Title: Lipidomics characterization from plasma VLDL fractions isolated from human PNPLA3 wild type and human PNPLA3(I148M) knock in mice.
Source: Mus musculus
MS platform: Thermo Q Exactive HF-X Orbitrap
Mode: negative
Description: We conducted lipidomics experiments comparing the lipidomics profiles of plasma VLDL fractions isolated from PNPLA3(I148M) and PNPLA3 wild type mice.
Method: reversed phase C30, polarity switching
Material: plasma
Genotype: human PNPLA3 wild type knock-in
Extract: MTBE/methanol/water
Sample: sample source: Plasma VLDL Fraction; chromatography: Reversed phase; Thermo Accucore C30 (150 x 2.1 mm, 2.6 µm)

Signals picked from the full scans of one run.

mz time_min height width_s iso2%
552.8772 14.59 2.0e5 47 -
536.9295 14.59 1.6e5 59 -
369.1031 14.59 1.4e5 54 -
482.9579 14.59 1.4e5 29 -
770.5696 14.59 1.2e5 10 -
770.9619 14.59 1.2e5 32 -
457.1672 14.59 1.0e5 23 -
290.1194 14.59 1.0e5 41 -
456.8980 14.59 1.0e5 20 -
247.7949 14.59 9.0e4 35 -
400.1087 14.59 8.6e4 39 -
844.9487 14.59 8.5e4 12 -
472.9115 14.59 7.2e4 33 -
668.8415 14.59 6.2e4 8 -
659.4667 14.59 6.1e4 15 -
207.6481 14.61 1.4e5 12 -
820.5650 14.61 1.3e5 7 -
960.5510 14.61 9.5e4 10 -
207.6540 14.61 8.5e4 13 -
499.4358 14.61 7.7e4 27 -
914.6080 14.61 7.5e4 8 -
339.9046 14.61 7.3e4 26 -
1102.5429 14.61 5.8e4 7 -
719.5877 14.61 5.8e4 9 -
484.9550 14.62 1.4e5 46 -
472.9361 14.62 1.2e5 17 -
237.0756 14.62 1.0e5 126 -
357.1527 14.62 7.3e4 35 -
249.2136 14.62 7.3e4 5 -
230.0976 14.62 6.7e4 25 -
542.8544 14.62 6.1e4 17 -
371.1693 14.62 5.7e4 12 -
966.5680 14.64 2.2e5 10 -
554.8741 14.64 1.7e5 25 -
224.9408 14.64 1.5e5 23 -
793.6298 14.64 1.2e5 37 -
640.8105 14.64 1.2e5 24 -
731.6232 14.64 1.0e5 11 -
584.8415 14.64 8.5e4 10 -
230.0413 14.64 8.5e4 223 -
325.1844 14.64 7.7e4 14 -
508.8942 14.64 7.5e4 31 -
1028.5395 14.64 7.5e4 7 -
342.0533 14.64 6.9e4 16 -
534.8669 14.64 6.4e4 8 -
219.0983 14.64 6.4e4 21 -
554.9393 14.64 6.2e4 22 -
398.8866 14.64 6.1e4 23 -
550.8805 14.65 1.8e5 9 -
913.6059 14.65 1.0e5 12 -
1034.5551 14.65 1.0e5 11 -
207.8992 14.65 7.0e4 10 -
588.8358 14.65 6.3e4 19 -
439.4161 14.67 1.5e5 17 -
586.8380 14.67 1.1e5 48 -
514.9215 14.67 9.6e4 41 -
248.8262 14.67 7.3e4 8 -
385.1346 14.67 6.8e4 16 -
756.9461 14.67 6.6e4 7 -
658.8199 14.68 6.5e4 15 -
425.4005 14.69 1.2e5 40 -
238.0078 14.69 1.1e5 138 -
642.8073 14.71 7.2e4 26 -
253.0893 14.72 6.4e4 8 -
840.9468 14.74 6.7e4 15 -
227.0279 14.75 7.9e4 6 -
485.1617 14.77 6.8e4 23 -
623.8654 14.77 5.8e4 13 -
358.0866 14.78 7.6e4 12 -
248.8297 14.80 9.6e4 40 -
658.8201 14.80 5.9e4 11 -
346.9974 14.81 7.5e4 41 -
231.0484 14.83 7.9e4 19 -
344.0909 14.84 6.5e4 19 -
325.1843 14.87 8.0e4 13 -
245.9889 14.87 7.5e4 13 -
224.9403 14.88 1.4e5 8 -
838.9489 14.88 1.2e5 29 -
294.9538 14.90 1.3e5 50 -
262.9896 14.90 8.9e4 5 -
249.9638 14.91 1.5e5 14 -
236.9298 14.91 1.4e5 11 -
285.9092 14.91 1.1e5 33 -
239.9028 14.93 7.8e4 27 -
427.1562 14.93 7.2e4 5 -
216.1178 14.93 6.3e4 8 -
616.8704 14.95 9.6e4 94 -
304.9143 14.96 1.1e5 152 -
371.9015 14.98 6.8e4 28 -
248.9494 14.99 2.1e5 21 -
228.9053 14.99 1.8e5 5 -
303.9140 14.99 1.5e5 21 -
225.8971 14.99 1.4e5 6 -
250.9806 14.99 1.4e5 399 -
250.1601 14.99 9.4e4 25 -
235.9192 14.99 7.9e4 20 -
472.9360 14.99 6.5e4 5 -
229.1077 14.99 6.5e4 11 -
249.0096 15.00 1.1e5 7 -
317.9656 15.00 8.6e4 6 -
484.9549 15.00 8.1e4 65 -
249.2136 15.00 7.8e4 9 -
232.9319 15.00 7.5e4 45 -
342.0531 15.00 7.0e4 10 -
209.1542 15.00 6.2e4 25 -
227.0279 15.00 5.9e4 11 -
880.6084 15.02 1.2e5 12 -
278.1110 15.02 9.3e4 83 -
690.9550 15.02 6.6e4 10 -
292.0902 15.02 5.9e4 30 -
818.5928 15.04 1.2e5 12 -
924.5950 15.04 1.2e5 9 -
610.8431 15.04 9.7e4 8 -
709.6470 15.04 6.9e4 11 -
290.1194 15.07 8.5e4 16 -
218.0780 15.07 8.4e4 26 -
362.9413 15.08 7.6e4 28 -
228.9054 15.10 1.3e5 5 -
231.1102 15.10 5.9e4 17 -
288.9364 15.11 6.7e4 25 -
400.1087 15.11 6.3e4 11 -
357.1530 15.16 8.2e4 24 -
219.0984 15.16 7.6e4 27 -
840.9472 15.16 6.7e4 13 -
249.9639 15.17 1.5e5 21 -
642.8070 15.17 6.1e4 5 -
844.6079 15.18 6.6e4 9 -
358.8993 15.20 8.4e4 7 -
371.9015 15.20 7.4e4 15 -
339.9046 15.20 6.3e4 8 -
248.9491 15.22 2.4e5 7 -
709.6468 15.23 8.4e4 34 -
315.0820 15.23 8.3e4 46 -
582.8822 15.23 8.2e4 28 -
413.0908 15.23 6.4e4 23 -
790.5981 15.25 1.5e5 18 -
247.7948 15.25 8.8e4 35 -
868.6082 15.26 1.0e5 13 -
764.5812 15.26 7.9e4 13 -
312.9111 15.26 6.9e4 17 -
288.9362 15.28 6.7e4 12 -
350.8675 15.29 1.0e5 13 -
245.9890 15.29 6.9e4 15 -
285.9091 15.30 9.2e4 11 -
500.9064 15.30 6.7e4 7 -
224.9400 15.32 1.3e5 29 -
396.8913 15.32 8.2e4 22 -
218.0780 15.32 7.1e4 9 -
719.5874 15.32 6.7e4 41 -
472.9356 15.32 5.8e4 13 -
840.9450 15.33 6.0e4 14 -
249.0136 15.35 8.2e4 16 -
329.1583 15.37 7.8e4 22 -
232.9317 15.37 7.7e4 11 -
230.0975 15.37 6.2e4 7 -
248.9492 15.39 2.2e5 6 -
352.8540 15.39 1.2e5 7 -
216.1177 15.39 6.5e4 24 -
236.9297 15.42 1.5e5 5 -
495.4786 15.42 8.4e4 7 -
203.0600 15.42 6.9e4 20 -
231.1102 15.42 5.9e4 16 -
560.8760 15.44 1.2e5 19 -
640.8103 15.44 8.9e4 12 -
235.9192 15.44 7.8e4 25 -
814.6016 15.46 1.1e5 50 -
248.8271 15.46 9.4e4 13 -
231.0481 15.46 7.4e4 9 -
312.9111 15.47 7.9e4 14 -
358.8992 15.47 7.6e4 14 -
413.0903 15.47 7.3e4 13 -
540.8573 15.47 7.2e4 9 -
701.5846 15.49 8.9e4 26 -
756.9455 15.49 8.2e4 91 -
1029.8737 15.49 6.4e4 5 -
224.9433 15.50 1.4e5 9 -
527.4666 15.50 8.0e4 13 -
346.9973 15.52 9.9e4 26 -
399.9599 15.52 6.7e4 25 -
882.6232 15.53 7.3e4 7 -
249.2143 15.55 9.1e4 23 -
668.8413 15.55 7.1e4 5 -
845.6112 15.56 1.5e5 13 -
248.7299 15.56 1.0e5 24 -
840.6134 15.56 9.0e4 14 -
582.8814 15.56 8.0e4 25 -
731.6222 15.56 7.5e4 19 -
393.9434 15.56 6.4e4 9 -
634.8812 15.58 6.8e4 19 -
248.9369 15.59 1.6e5 9 -
227.0280 15.59 8.8e4 12 -
804.5765 15.59 7.7e4 4 -
208.0725 15.61 9.0e4 37 -
288.9364 15.61 6.8e4 20 -
602.8536 15.61 5.9e4 8 -
576.8826 15.62 8.5e4 9 -
482.9577 15.65 9.6e4 30 -
509.4941 15.65 7.8e4 10 -
455.4112 15.65 7.2e4 34 -
357.1529 15.65 7.1e4 16 -
